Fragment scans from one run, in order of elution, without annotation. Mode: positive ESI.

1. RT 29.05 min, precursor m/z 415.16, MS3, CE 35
# & mz & RA \\
1 & 240.2090 & 30 \\
2 & 243.1683 & 11 \\
3 & 261.1379 & 15 \\
4 & 268.0866 & 80 \\
5 & 328.2999 & 12 \\
6 & 354.1225 & 97 \\
7 & 371.2447 & 39 \\
8 & 372.1755 & 100 \\
9 & 387.3462 & 18 \\
10 & 397.2978 & 26 \\

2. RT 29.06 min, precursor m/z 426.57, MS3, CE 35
# & mz & RA \\
1 & 302.9099 & 6 \\
2 & 328.6147 & 10 \\
3 & 337.3116 & 5 \\
4 & 362.6776 & 9 \\
5 & 377.9731 & 6 \\
6 & 383.6027 & 13 \\
7 & 405.5602 & 14 \\
8 & 406.3201 & 10 \\
9 & 411.5577 & 6 \\
10 & 415.1953 & 100 \\

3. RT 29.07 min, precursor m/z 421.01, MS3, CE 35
# & mz & RA \\
1 & 213.0568 & 14 \\
2 & 262.0369 & 7 \\
3 & 320.3103 & 13 \\
4 & 345.8392 & 24 \\
5 & 372.0718 & 64 \\
6 & 384.1591 & 44 \\
7 & 406.4513 & 21 \\
8 & 415.0955 & 100 \\

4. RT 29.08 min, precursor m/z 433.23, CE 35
# & mz & RA \\
1 & 147.9433 & 3 \\
2 & 223.1867 & 3 \\
3 & 261.2346 & 100 \\
4 & 268.0591 & 60 \\
5 & 286.0069 & 19 \\
6 & 362.0403 & 4 \\
7 & 387.1820 & 4 \\
8 & 397.2356 & 6 \\
9 & 406.3810 & 3 \\
10 & 415.2949 & 64 \\

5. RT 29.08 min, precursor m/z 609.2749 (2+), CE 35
# & mz & RA \\
1 & 346.2182 & 3 \\
2 & 487.0175 & 6 \\
3 & 551.7259 & 11 \\
4 & 552.5363 & 2 \\
5 & 560.5832 & 100 \\
6 & 600.9684 & 3 \\
7 & 719.3123 & 2 \\
8 & 774.5115 & 6 \\
9 & 805.9179 & 2 \\

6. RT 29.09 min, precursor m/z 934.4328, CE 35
# & mz & RA \\
1 & 653.3416 & 41 \\
2 & 670.2460 & 47 \\
3 & 746.4246 & 46 \\
4 & 747.4543 & 47 \\
5 & 751.3768 & 78 \\
6 & 752.3608 & 100 \\
7 & 769.3704 & 78 \\
8 & 770.4086 & 65 \\
9 & 787.3356 & 54 \\
10 & 788.4012 & 48 \\

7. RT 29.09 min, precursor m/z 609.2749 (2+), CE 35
# & mz & RA \\
1 & 346.1401 & 3 \\
2 & 486.9837 & 7 \\
3 & 551.7567 & 11 \\
4 & 552.4012 & 3 \\
5 & 560.5904 & 100 \\
6 & 561.4883 & 9 \\
7 & 600.5568 & 6 \\
8 & 748.7468 & 3 \\
9 & 774.5005 & 6 \\
10 & 847.3870 & 2 \\

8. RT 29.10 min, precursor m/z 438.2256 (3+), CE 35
# & mz & RA \\
1 & 420.7632 & 12 \\
2 & 426.5703 & 100 \\
3 & 533.3566 & 3 \\
4 & 574.9169 & 4 \\
5 & 583.8780 & 9 \\

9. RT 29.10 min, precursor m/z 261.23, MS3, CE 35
# & mz & RA \\
1 & 86.0606 & 8 \\
2 & 129.9416 & 2 \\
3 & 148.0260 & 100 \\
4 & 215.1868 & 3 \\
5 & 226.1114 & 4 \\
6 & 243.1103 & 25 \\

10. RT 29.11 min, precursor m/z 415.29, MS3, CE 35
# & mz & RA \\
1 & 240.1143 & 26 \\
2 & 268.0073 & 59 \\
3 & 351.3535 & 8 \\
4 & 354.2365 & 100 \\
5 & 370.4793 & 12 \\
6 & 371.5393 & 35 \\
7 & 372.2904 & 52 \\
8 & 387.2631 & 13 \\
9 & 397.1750 & 27 \\
10 & 398.4483 & 9 \\

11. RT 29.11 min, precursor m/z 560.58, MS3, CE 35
# & mz & RA \\
1 & 456.3110 & 5 \\
2 & 464.3973 & 5 \\
3 & 469.6129 & 8 \\
4 & 478.0508 & 7 \\
5 & 486.7737 & 12 \\
6 & 487.3897 & 9 \\
7 & 496.3007 & 9 \\
8 & 534.4812 & 4 \\
9 & 543.0795 & 14 \\
10 & 551.9352 & 100 \\

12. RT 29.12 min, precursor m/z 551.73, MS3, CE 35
# & mz & RA \\
1 & 371.1230 & 22 \\
2 & 387.5787 & 39 \\
3 & 405.5019 & 16 \\
4 & 470.1241 & 34 \\
5 & 478.6749 & 70 \\
6 & 487.5175 & 19 \\
7 & 529.6320 & 49 \\
8 & 537.4762 & 14 \\
9 & 542.5644 & 100 \\
10 & 543.5115 & 16 \\

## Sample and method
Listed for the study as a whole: food metagenome, blank sample
Acquired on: LTQ-FT (Thermo Fisher Scientific)
This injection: organism: food metagenome; food: Yogurt
Title: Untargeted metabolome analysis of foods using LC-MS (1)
